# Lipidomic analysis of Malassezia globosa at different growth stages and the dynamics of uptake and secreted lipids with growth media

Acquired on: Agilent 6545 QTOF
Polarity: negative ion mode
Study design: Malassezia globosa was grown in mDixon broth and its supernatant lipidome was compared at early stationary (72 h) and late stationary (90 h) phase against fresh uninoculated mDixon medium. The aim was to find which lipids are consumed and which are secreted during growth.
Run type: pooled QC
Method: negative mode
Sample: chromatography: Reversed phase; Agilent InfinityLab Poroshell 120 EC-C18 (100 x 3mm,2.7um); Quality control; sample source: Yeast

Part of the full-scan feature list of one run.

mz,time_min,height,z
157.015,0.23,1.1e3,-
153.016,0.23,1.0e3,-
155.874,0.24,1.4e3,-
119.025,0.25,1.3e3,-
202.019,0.27,1.0e3,-
177.017,0.31,1.2e3,-
221.800,0.37,1.4e3,-
121.041,0.39,1.0e3,-
176.020,0.42,1.2e3,-
163.908,0.43,1.1e3,-
116.026,0.44,1.6e3,-
130.017,0.46,1.7e3,-
204.017,0.46,1.3e3,-
110.005,0.48,1.0e3,-
180.923,0.50,1.1e3,-
175.020,0.51,1.1e3,-
174.828,0.51,1.5e3,-
114.936,0.52,1.2e3,-
219.030,0.55,1.0e3,-
221.025,0.60,1.0e3,-
175.021,0.61,1.2e3,-
178.017,0.63,1.0e3,-
1189.644,0.66,1.3e3,1
1101.592,0.66,1.2e3,1
119.025,0.67,1.5e3,-
969.514,0.67,1.1e3,-
668.898,0.68,2.1e3,-
728.863,0.68,1.9e3,1
1485.829,0.68,1.9e3,1
608.931,0.68,1.5e3,-
680.881,0.68,1.2e3,-
180.973,0.68,1.0e3,-
1057.567,0.68,1.0e3,-
155.874,0.68,2.2e3,-
1001.539,0.68,2.1e3,1
157.872,0.68,1.7e3,-
669.897,0.68,1.7e3,1
102.957,0.68,1.4e3,-
181.072,0.68,1.3e3,-
1529.855,0.68,1.3e3,1
